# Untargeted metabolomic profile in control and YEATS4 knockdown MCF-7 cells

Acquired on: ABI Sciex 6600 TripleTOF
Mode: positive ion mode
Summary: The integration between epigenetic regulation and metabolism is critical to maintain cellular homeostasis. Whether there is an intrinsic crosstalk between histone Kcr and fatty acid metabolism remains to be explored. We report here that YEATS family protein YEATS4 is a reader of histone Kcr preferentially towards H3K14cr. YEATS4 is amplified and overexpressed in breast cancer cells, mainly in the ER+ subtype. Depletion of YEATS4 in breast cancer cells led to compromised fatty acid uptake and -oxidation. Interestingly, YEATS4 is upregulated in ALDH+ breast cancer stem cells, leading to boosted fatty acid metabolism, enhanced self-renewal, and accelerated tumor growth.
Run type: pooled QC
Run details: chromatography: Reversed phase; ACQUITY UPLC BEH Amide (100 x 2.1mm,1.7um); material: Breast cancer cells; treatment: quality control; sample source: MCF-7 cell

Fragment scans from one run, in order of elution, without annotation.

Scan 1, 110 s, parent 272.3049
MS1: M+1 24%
230.166 21%
226.138 21%
132.014 21%
124.019 10%
123.041 10%
122.028 10%
118.066 10%
117.074 10%
115.070 10%
114.156 10%
113.043 10%
109.107 21%
105.074 21%
104.072 21%
93.071 60%
92.054 21%
75.029 100%
69.075 21%
62.064 21%
55.053 21%
44.052 21%
43.017 21%

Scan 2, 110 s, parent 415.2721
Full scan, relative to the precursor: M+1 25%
397.250 3%
318.201 2%
310.188 2%
300.205 11%
293.178 2%
282.188 12%
254.199 2%
247.175 18%
229.163 18%
190.051 2%
185.131 5%
169.103 100%
157.142 4%
144.073 2%
141.106 39%
136.065 2%
134.083 23%
116.076 3%
107.089 2%
86.098 29%
70.067 42%

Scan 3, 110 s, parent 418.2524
400.228 21%
293.195 32%
285.203 21%
229.165 21%
217.059 21%
169.103 53%
168.070 32%
158.064 21%
152.918 11%
150.057 43%
147.052 11%
146.071 32%
143.113 11%
141.108 21%
136.067 21%
134.089 11%
133.857 11%
133.090 21%
130.055 11%
100.060 21%
89.062 21%
86.097 100%

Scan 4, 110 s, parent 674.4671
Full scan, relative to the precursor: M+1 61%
624.663 50%
615.380 50%
533.482 50%
450.256 50%
311.285 50%
255.233 25%
249.238 25%
248.812 25%
242.828 25%
236.919 25%
223.092 25%
217.268 25%
214.948 25%
206.987 25%
194.212 25%
184.083 100%
175.093 25%
173.838 25%
172.800 25%
164.143 25%
163.081 25%
155.156 25%

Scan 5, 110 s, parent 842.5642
701.574 100%
662.544 11%
656.733 11%
304.170 11%
302.137 11%
301.878 11%
287.348 11%
274.921 11%
264.138 11%
263.859 11%
240.898 11%
240.168 11%
234.875 11%
219.151 11%
216.215 11%
210.058 11%
203.189 11%
199.105 11%
197.822 11%
192.229 11%
185.097 11%
184.083 45%

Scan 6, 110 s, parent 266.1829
223.983 5%
205.030 5%
196.969 5%
192.112 5%
174.136 5%
150.084 5%
148.113 3%
143.145 3%
137.131 3%
136.977 3%
136.065 100%
133.095 3%
131.046 3%
130.109 3%
129.068 3%
128.058 3%
125.087 3%
101.064 5%
100.078 11%
87.047 11%
59.051 8%
43.056 5%

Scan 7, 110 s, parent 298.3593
298.358 22%
136.065 100%
119.038 1%
97.031 2%
75.029 3%
74.098 3%
61.012 6%

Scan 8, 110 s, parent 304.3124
298.358 18%
286.118 5%
275.112 5%
269.111 5%
256.272 8%
243.100 11%
214.110 5%
212.243 48%
151.048 5%
136.065 40%
134.065 5%
118.089 5%
113.061 8%
111.123 8%
110.026 3%
108.868 5%
91.057 100%
75.028 5%
69.070 5%
67.054 5%
61.009 5%
58.068 11%

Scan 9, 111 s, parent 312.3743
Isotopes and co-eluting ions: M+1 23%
312.375 100%
310.661 3%
304.308 3%
294.322 4%
284.214 3%
250.118 3%
232.113 3%
212.249 3%
206.765 3%
159.078 3%
150.060 4%
134.047 1%
133.090 1%
129.084 1%
127.916 1%
127.059 1%
125.860 1%
124.897 1%
123.077 1%
120.086 3%
60.083 4%
57.074 3%

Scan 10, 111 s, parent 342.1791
288.044 35%
282.289 100%
201.861 17%
199.097 17%
194.051 17%
181.226 17%
179.170 17%
176.942 17%
170.056 17%
165.103 17%
163.097 17%
160.099 17%
159.162 17%
152.806 17%
135.116 17%
131.078 17%
125.076 17%
120.089 17%
115.924 17%
95.089 35%
91.052 35%
84.047 35%

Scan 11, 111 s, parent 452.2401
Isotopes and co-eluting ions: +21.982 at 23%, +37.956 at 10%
434.226 1%
311.275 2%
279.181 19%
233.170 4%
174.066 3%
146.069 9%
136.064 4%
132.106 5%
120.084 100%
104.055 3%
98.059 1%
89.060 1%
86.097 4%

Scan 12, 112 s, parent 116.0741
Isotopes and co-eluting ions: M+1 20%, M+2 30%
116.071 8%
98.067 8%
88.077 5%
87.047 8%
81.037 5%
80.052 5%
74.097 5%
73.053 100%
72.047 8%
70.065 99%
68.049 5%
59.049 8%
58.031 5%
56.050 18%
55.021 8%
53.039 8%
46.070 3%
45.034 3%
44.050 28%
43.019 26%
42.035 34%
41.039 10%

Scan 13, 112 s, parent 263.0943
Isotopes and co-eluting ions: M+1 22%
263.091 27%
235.094 10%
219.097 6%
217.090 6%
192.050 10%
190.063 22%
176.061 13%
174.042 71%
173.038 6%
172.064 6%
158.091 13%
144.077 10%
142.068 6%
136.066 16%
132.014 100%
130.072 10%
119.053 3%
118.069 13%
117.064 3%
100.028 6%
86.009 71%
58.999 13%

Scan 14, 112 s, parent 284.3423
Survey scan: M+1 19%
284.340 100%
266.296 13%
211.077 4%
209.065 3%
183.087 2%
174.044 2%
155.089 2%
152.064 2%
149.065 2%
136.064 22%
95.088 2%
89.061 3%
85.102 2%
81.071 2%
73.033 2%
71.091 2%
69.075 3%
60.081 10%
57.071 4%
55.060 2%
48.942 2%
44.048 2%

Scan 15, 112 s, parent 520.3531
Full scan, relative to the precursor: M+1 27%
503.314 29%
459.298 7%
397.265 3%
327.217 3%
325.100 3%
310.844 3%
309.204 3%
284.345 13%
283.190 7%
265.171 4%
239.161 3%
221.144 7%
217.123 3%
177.118 42%
175.104 8%
147.995 3%
133.090 100%
131.073 7%
117.090 3%
89.062 92%
87.045 6%
45.035 8%

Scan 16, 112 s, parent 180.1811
165.076 12%
138.047 12%
136.054 12%
107.051 100%
105.074 12%
103.958 12%
97.996 18%
91.055 12%
89.061 12%
77.043 12%
74.026 18%
68.027 12%
61.013 18%
57.072 24%
56.967 12%
56.041 6%
55.057 12%
53.040 12%
46.980 6%
45.034 70%
44.051 6%
41.039 12%

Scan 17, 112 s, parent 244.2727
180.180 54%
163.153 31%
138.131 11%
130.069 22%
125.099 11%
124.114 12%
121.103 42%
114.095 15%
111.083 24%
107.089 57%
100.079 26%
97.104 56%
95.088 53%
93.072 43%
83.086 100%
81.073 74%
79.055 28%
69.072 75%
67.055 24%
57.071 35%
55.055 46%
43.055 13%

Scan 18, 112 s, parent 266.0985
266.101 11%
223.991 4%
180.180 6%
163.151 4%
136.066 100%
128.072 4%
124.069 4%
121.106 4%
119.037 4%
115.077 6%
114.095 4%
103.038 4%
100.074 4%
97.066 4%
95.091 4%
87.045 9%
83.086 4%
81.070 6%
78.986 4%
69.074 4%
67.058 4%
59.052 9%

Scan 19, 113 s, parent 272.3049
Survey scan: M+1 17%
272.302 84%
254.296 27%
114.092 14%
110.059 14%
109.064 14%
107.089 20%
100.036 14%
96.050 20%
95.091 14%
93.073 27%
86.008 14%
85.106 27%
75.029 85%
71.087 34%
70.066 100%
69.071 14%
62.062 14%
58.996 14%
58.066 14%
57.073 47%
44.054 20%
43.058 20%

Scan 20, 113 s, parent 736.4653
734.277 2%
719.568 2%
719.424 4%
718.554 3%
704.541 2%
693.450 2%
595.985 2%
595.491 48%
594.524 2%
577.551 3%
576.515 2%
496.365 3%
494.338 2%
482.366 2%
313.285 3%
311.268 3%
187.091 2%
186.085 13%
185.082 22%
184.077 100%
125.007 2%
89.064 2%

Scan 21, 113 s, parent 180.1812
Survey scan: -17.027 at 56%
138.043 9%
137.063 14%
120.083 11%
108.083 9%
107.051 100%
97.992 40%
95.088 11%
91.059 7%
89.061 9%
81.964 7%
81.075 11%
79.053 11%
77.041 12%
74.027 9%
70.066 7%
68.027 7%
67.058 7%
62.932 7%
57.071 21%
55.058 9%
45.034 85%
41.042 7%

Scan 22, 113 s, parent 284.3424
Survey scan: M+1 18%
284.343 100%
266.289 20%
238.088 2%
211.084 3%
152.061 3%
136.066 14%
123.119 2%
95.087 2%
89.061 2%
85.103 1%
83.916 1%
83.088 1%
81.071 1%
71.087 2%
70.067 2%
69.075 3%
67.059 1%
60.081 10%
57.074 3%
45.035 3%
44.049 1%
43.059 1%

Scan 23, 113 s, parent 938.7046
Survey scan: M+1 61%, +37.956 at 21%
938.700 100%
800.912 9%
778.449 9%
775.273 9%
679.649 9%
619.746 9%
586.325 9%
559.627 9%
473.676 9%
423.887 9%
403.948 9%
402.362 9%
364.905 9%
350.262 9%
346.368 9%
335.912 9%
319.652 9%
284.338 29%
267.134 9%
184.077 26%
104.009 9%
93.008 9%

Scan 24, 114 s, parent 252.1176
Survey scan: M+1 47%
196.073 9%
179.084 5%
178.040 5%
165.043 5%
154.130 5%
146.086 5%
138.956 5%
136.069 100%
131.076 5%
129.036 5%
124.033 5%
119.038 5%
111.043 5%
101.062 18%
98.068 9%
81.049 5%
74.068 5%
73.032 9%
59.991 5%
59.052 5%
43.017 5%
40.962 5%

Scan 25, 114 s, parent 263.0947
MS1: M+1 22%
263.091 33%
192.044 33%
176.063 22%
174.046 96%
158.088 55%
146.054 22%
136.064 22%
132.016 98%
130.071 33%
118.066 11%
117.035 11%
105.073 22%
100.027 22%
97.050 11%
86.988 11%
86.005 100%
79.059 11%
71.919 11%
60.046 11%
58.993 11%
57.986 11%
45.003 11%

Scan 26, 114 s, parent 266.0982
165.076 6%
148.067 6%
136.064 100%
133.084 3%
132.082 6%
131.044 3%
123.110 3%
121.015 3%
119.038 6%
115.076 6%
103.948 3%
103.041 3%
100.081 3%
93.076 3%
87.049 3%
86.011 3%
85.033 3%
78.988 3%
73.033 3%
72.044 3%
59.048 3%
57.038 3%

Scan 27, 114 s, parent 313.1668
160.821 6%
160.048 6%
159.088 6%
153.806 6%
151.813 6%
149.021 6%
140.015 6%
136.067 100%
132.052 6%
120.083 95%
103.869 6%
103.024 19%
99.086 6%
97.113 6%
91.058 13%
85.071 6%
81.049 6%
77.025 6%
73.061 6%
71.085 6%
59.971 6%
42.033 6%

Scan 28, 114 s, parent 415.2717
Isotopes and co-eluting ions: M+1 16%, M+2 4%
397.271 2%
328.194 2%
324.133 2%
318.224 2%
300.199 14%
293.184 2%
282.193 13%
254.193 2%
247.177 11%
229.157 12%
215.148 2%
211.149 2%
185.133 5%
169.101 100%
157.137 4%
144.072 3%
141.105 32%
137.068 2%
134.081 19%
116.070 2%
86.098 17%
70.067 30%

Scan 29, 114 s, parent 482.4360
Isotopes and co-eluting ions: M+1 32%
482.443 100%
463.207 25%
311.268 25%
299.882 25%
297.216 25%
283.188 25%
229.166 38%
211.084 25%
204.227 13%
185.137 13%
183.201 13%
181.162 25%
177.869 13%
177.116 13%
169.103 38%
157.105 13%
152.126 13%
142.095 13%
89.057 25%
86.098 25%
85.032 25%
60.083 25%

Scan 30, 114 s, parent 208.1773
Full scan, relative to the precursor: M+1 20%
208.180 100%
193.160 40%
192.146 21%
178.133 14%
162.085 14%
142.090 14%
126.095 7%
123.072 14%
120.037 7%
117.049 7%
107.089 7%
106.017 7%
104.852 7%
95.084 7%
87.046 7%
79.058 7%
75.043 7%
74.062 7%
69.074 7%
59.051 7%
55.054 14%
46.996 7%

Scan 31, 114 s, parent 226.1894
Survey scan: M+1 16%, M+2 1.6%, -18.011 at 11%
208.174 13%
180.182 18%
121.103 22%
111.083 24%
109.107 13%
107.090 29%
97.105 22%
95.088 41%
93.073 30%
91.058 22%
86.061 18%
83.086 100%
81.073 60%
79.056 35%
72.045 13%
71.086 13%
69.072 66%
67.056 22%
57.070 22%
55.056 80%
43.056 24%
41.040 13%

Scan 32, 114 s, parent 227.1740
127.091 40%
125.117 40%
123.058 40%
107.088 60%
100.117 40%
98.112 40%
96.095 40%
93.071 60%
83.090 100%
82.075 40%
81.072 40%
79.059 40%
72.086 20%
70.077 40%
69.071 100%
68.049 20%
57.069 40%
56.052 40%
55.058 60%
52.996 20%
44.014 40%
42.044 40%

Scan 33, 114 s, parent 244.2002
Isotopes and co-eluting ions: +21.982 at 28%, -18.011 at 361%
180.180 59%
173.136 12%
163.155 31%
138.132 10%
124.116 14%
121.103 47%
114.095 14%
111.084 17%
110.100 17%
107.089 36%
100.079 13%
97.104 60%
95.088 69%
93.071 33%
83.086 100%
81.071 62%
79.056 20%
71.086 17%
69.070 52%
67.055 32%
57.072 33%
55.055 47%

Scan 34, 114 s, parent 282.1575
223.985 80%
180.178 80%
163.155 80%
136.066 100%
123.119 60%
110.101 40%
109.105 40%
107.088 60%
105.073 40%
100.076 40%
97.101 60%
96.080 40%
95.088 100%
93.068 40%
86.060 40%
85.103 40%
83.089 80%
81.072 100%
79.055 60%
69.071 40%
57.073 40%
55.055 60%

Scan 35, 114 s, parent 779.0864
761.564 40%
720.518 40%
624.534 40%
623.530 60%
425.326 40%
415.721 20%
414.135 20%
398.257 20%
359.835 20%
355.967 20%
344.758 20%
336.191 20%
305.378 20%
257.806 20%
221.197 20%
216.825 40%
185.076 20%
184.079 100%
181.194 20%
162.999 20%
154.078 20%
60.997 20%

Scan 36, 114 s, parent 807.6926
779.583 3%
779.073 3%
778.795 3%
765.517 3%
761.517 3%
748.519 5%
426.283 2%
424.686 2%
397.848 2%
390.440 2%
373.739 3%
373.432 2%
242.216 2%
238.102 2%
225.281 2%
193.068 2%
191.996 2%
187.081 2%
185.086 10%
184.081 100%
168.895 2%
146.981 2%

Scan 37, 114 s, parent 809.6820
807.604 18%
807.145 2%
750.539 4%
668.575 2%
626.556 2%
570.578 2%
567.273 2%
532.123 2%
446.664 2%
262.071 2%
186.079 2%
185.084 14%
184.079 100%
146.991 2%
125.005 2%
86.095 2%

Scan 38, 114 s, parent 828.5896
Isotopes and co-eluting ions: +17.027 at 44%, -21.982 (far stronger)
828.595 27%
810.550 3%
809.626 100%
769.539 5%
754.568 3%
645.524 3%
511.231 3%
477.821 2%
450.286 2%
402.255 2%
397.870 2%
388.715 2%
303.081 2%
297.941 2%
285.232 2%
265.192 2%
261.239 2%
260.762 2%
256.959 2%
224.893 2%
190.889 2%
184.076 12%

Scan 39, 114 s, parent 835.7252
828.599 8%
649.537 4%
365.931 2%
343.132 2%
327.166 2%
297.228 2%
293.961 2%
292.265 2%
280.726 2%
277.039 2%
268.825 2%
259.936 2%
254.998 2%
246.208 2%
211.004 2%
201.908 2%
190.098 2%
186.075 2%
185.080 6%
184.081 100%
170.020 2%
168.211 2%

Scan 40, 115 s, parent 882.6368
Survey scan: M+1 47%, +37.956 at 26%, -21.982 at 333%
882.637 100%
835.640 88%
784.618 11%
781.609 11%
777.536 11%
625.532 11%
552.766 11%
451.375 11%
297.284 6%
296.267 6%
296.037 6%
293.321 6%
289.332 6%
288.221 6%
285.812 6%
281.016 6%
276.759 6%
275.325 6%
273.695 6%
273.312 6%
271.204 6%
184.083 55%

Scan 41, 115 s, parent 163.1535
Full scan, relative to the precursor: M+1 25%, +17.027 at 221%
136.076 25%
135.053 25%
132.092 50%
130.074 75%
121.968 25%
121.103 25%
118.054 25%
117.062 100%
115.061 25%
108.052 50%
94.045 25%
93.072 25%
81.044 25%
79.054 25%
78.935 25%
77.038 25%
74.025 25%
62.930 50%
61.016 25%
54.034 50%
45.039 25%
41.043 25%

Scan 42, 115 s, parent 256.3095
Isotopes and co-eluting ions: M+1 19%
256.312 100%
129.055 2%
126.065 2%
117.033 2%
113.966 2%
110.071 2%
106.004 2%
105.070 2%
95.089 2%
93.072 4%
89.066 2%
85.080 2%
71.086 6%
69.070 2%
60.082 77%
58.069 2%
57.074 6%
55.044 2%
45.034 10%
44.052 2%
43.055 4%
41.024 2%

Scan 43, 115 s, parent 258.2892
258.292 36%
256.310 100%
139.044 12%
138.068 12%
130.069 12%
126.065 12%
119.057 12%
111.058 12%
104.113 12%
98.978 12%
95.088 12%
91.055 12%
83.061 12%
77.985 12%
71.084 12%
70.931 12%
69.071 12%
62.062 12%
60.997 12%
60.080 24%
57.072 24%
44.053 24%

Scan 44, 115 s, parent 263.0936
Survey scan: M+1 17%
263.091 15%
247.956 6%
245.728 6%
235.101 6%
192.037 9%
190.069 12%
176.057 6%
174.042 87%
173.035 15%
167.077 6%
158.088 15%
144.085 6%
143.078 6%
136.071 6%
132.014 100%
130.071 26%
118.070 15%
100.024 12%
86.994 6%
86.004 59%
78.986 6%
58.996 6%

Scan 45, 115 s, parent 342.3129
283.289 50%
282.294 100%
272.738 50%
241.938 50%
217.206 25%
168.096 25%
167.050 25%
166.070 25%
165.052 25%
153.088 25%
145.106 25%
136.066 25%
135.933 25%
134.929 25%
134.028 25%
133.840 25%
124.063 25%
120.063 25%
99.060 50%
81.070 50%
74.061 50%
60.045 50%

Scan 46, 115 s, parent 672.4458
672.436 100%
613.364 40%
590.781 40%
531.423 40%
489.363 40%
356.723 40%
307.676 40%
254.117 20%
249.965 40%
242.185 20%
242.019 20%
240.212 20%
240.105 20%
237.818 20%
199.834 20%
198.127 20%
197.894 20%
190.090 20%
186.905 20%
185.076 20%
184.077 40%
181.952 20%

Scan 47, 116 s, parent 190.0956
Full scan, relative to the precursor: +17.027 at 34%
162.063 15%
146.067 11%
145.081 27%
118.065 15%
117.056 11%
101.047 11%
88.023 11%
86.992 24%
86.101 15%
85.011 11%
81.070 11%
76.028 11%
69.070 11%
67.056 18%
61.015 7%
58.997 100%
57.040 7%
55.058 15%
53.027 7%
44.981 7%
44.051 11%
41.038 15%

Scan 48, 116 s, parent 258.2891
240.273 37%
168.990 28%
167.077 28%
157.080 47%
154.046 28%
130.069 37%
104.107 100%
100.014 19%
98.982 19%
97.029 19%
95.089 37%
93.072 28%
91.058 28%
83.088 28%
71.086 37%
68.010 28%
62.059 47%
61.029 28%
57.073 37%
55.056 28%
44.049 37%
43.055 37%

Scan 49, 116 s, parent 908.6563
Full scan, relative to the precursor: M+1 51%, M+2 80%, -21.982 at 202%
908.659 100%
890.614 3%
864.610 3%
861.580 3%
849.572 3%
845.575 3%
807.585 3%
784.575 3%
653.577 3%
651.570 3%
650.548 4%
510.796 3%
430.105 3%
429.100 3%
355.079 4%
233.222 2%
222.994 2%
219.788 2%
218.885 2%
202.907 2%
184.076 28%
66.051 3%

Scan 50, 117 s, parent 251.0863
223.981 19%
196.972 7%
174.061 2%
149.031 2%
146.064 2%
137.050 100%
136.067 3%
134.065 2%
130.071 2%
121.102 2%
119.038 2%
110.037 3%
108.998 2%
108.057 2%
105.073 2%
98.989 2%
85.013 2%
82.039 2%
81.070 2%
67.021 3%
59.050 8%
57.036 2%

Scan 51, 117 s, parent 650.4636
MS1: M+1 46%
650.462 43%
278.916 1%
251.244 1%
245.208 1%
239.970 1%
226.825 1%
186.081 1%
185.084 2%
184.078 100%
168.842 1%
150.926 1%
137.050 1%
133.089 1%
127.044 1%
125.008 1%
120.045 1%
103.891 1%
93.069 1%
86.099 3%
71.992 1%
60.080 1%
45.035 1%

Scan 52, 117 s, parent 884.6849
881.936 5%
825.556 9%
783.599 5%
650.469 7%
627.556 5%
488.233 3%
465.339 3%
450.985 3%
426.498 3%
388.710 3%
385.298 3%
378.323 3%
366.047 3%
323.269 3%
295.689 3%
269.240 3%
267.114 3%
236.913 3%
228.254 3%
185.080 3%
184.076 100%
47.009 3%

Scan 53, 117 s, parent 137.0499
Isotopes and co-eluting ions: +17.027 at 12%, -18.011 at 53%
122.097 25%
120.043 100%
119.052 25%
110.018 12%
109.004 12%
95.053 12%
94.073 25%
93.029 37%
92.031 12%
82.042 25%
78.022 12%
77.044 12%
68.024 12%
67.037 12%
66.090 12%
65.042 12%
51.013 11%
48.976 11%
44.938 11%
44.003 12%
43.004 11%
42.029 12%

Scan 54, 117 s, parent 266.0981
224.986 3%
194.099 3%
178.076 3%
136.064 100%
131.039 5%
119.038 3%
103.040 3%
100.079 3%
92.031 3%
84.032 2%
83.062 2%
82.052 2%
78.987 2%
73.031 3%
71.022 2%
65.055 2%
59.051 5%
57.035 3%
50.930 2%
45.036 2%
44.050 2%
40.948 3%

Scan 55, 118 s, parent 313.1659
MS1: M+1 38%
269.125 3%
250.101 3%
183.124 3%
166.089 3%
160.046 3%
154.046 2%
153.132 2%
152.824 2%
151.042 2%
150.033 2%
149.031 2%
148.075 2%
146.896 2%
142.035 2%
137.058 2%
136.064 40%
133.120 2%
120.085 100%
91.056 8%
81.072 3%
67.057 3%
62.895 3%

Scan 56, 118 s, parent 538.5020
534.119 17%
505.136 17%
454.115 17%
418.057 17%
417.061 33%
397.854 17%
343.026 33%
328.984 17%
283.065 100%
282.056 42%
281.054 100%
273.008 17%
223.072 17%
221.090 42%
182.848 17%
179.035 17%
169.129 17%
158.070 17%
149.062 17%
147.072 25%
136.064 17%
85.035 17%

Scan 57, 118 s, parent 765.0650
765.071 20%
624.532 100%
623.549 36%
505.376 4%
383.772 4%
352.289 4%
340.306 5%
339.306 9%
314.675 2%
313.280 2%
310.270 2%
309.926 2%
308.834 2%
308.310 2%
307.161 2%
222.887 2%
221.253 2%
187.085 4%
185.086 5%
184.080 21%
121.100 4%
81.068 4%

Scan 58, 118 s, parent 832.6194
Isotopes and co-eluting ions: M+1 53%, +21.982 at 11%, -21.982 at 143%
832.622 100%
830.065 1%
773.553 1%
765.569 1%
691.609 1%
649.563 1%
638.602 1%
624.556 1%
623.514 1%
577.549 1%
575.524 1%
532.065 1%
514.060 1%
429.115 1%
366.206 1%
356.087 1%
355.072 1%
294.685 1%
184.082 42%
104.108 1%
95.012 1%
86.098 1%

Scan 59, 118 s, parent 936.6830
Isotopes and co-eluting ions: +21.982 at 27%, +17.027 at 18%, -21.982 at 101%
895.469 5%
832.622 100%
814.281 5%
755.569 5%
740.506 5%
687.753 5%
621.175 5%
589.744 5%
529.886 5%
477.241 5%
429.412 5%
405.493 5%
386.201 5%
352.207 2%
340.669 2%
339.285 2%
337.798 2%
335.977 2%
188.108 5%
184.076 30%
183.179 5%
155.075 5%

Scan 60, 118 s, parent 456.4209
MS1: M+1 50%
456.421 57%
397.361 12%
263.949 8%
263.255 8%
253.868 8%
249.141 8%
234.994 8%
229.241 8%
222.034 8%
210.154 8%
198.856 8%
184.043 8%
169.879 8%
163.813 8%
151.056 8%
133.014 8%
109.104 8%
95.087 8%
85.030 100%
83.088 8%
60.085 16%
44.958 8%
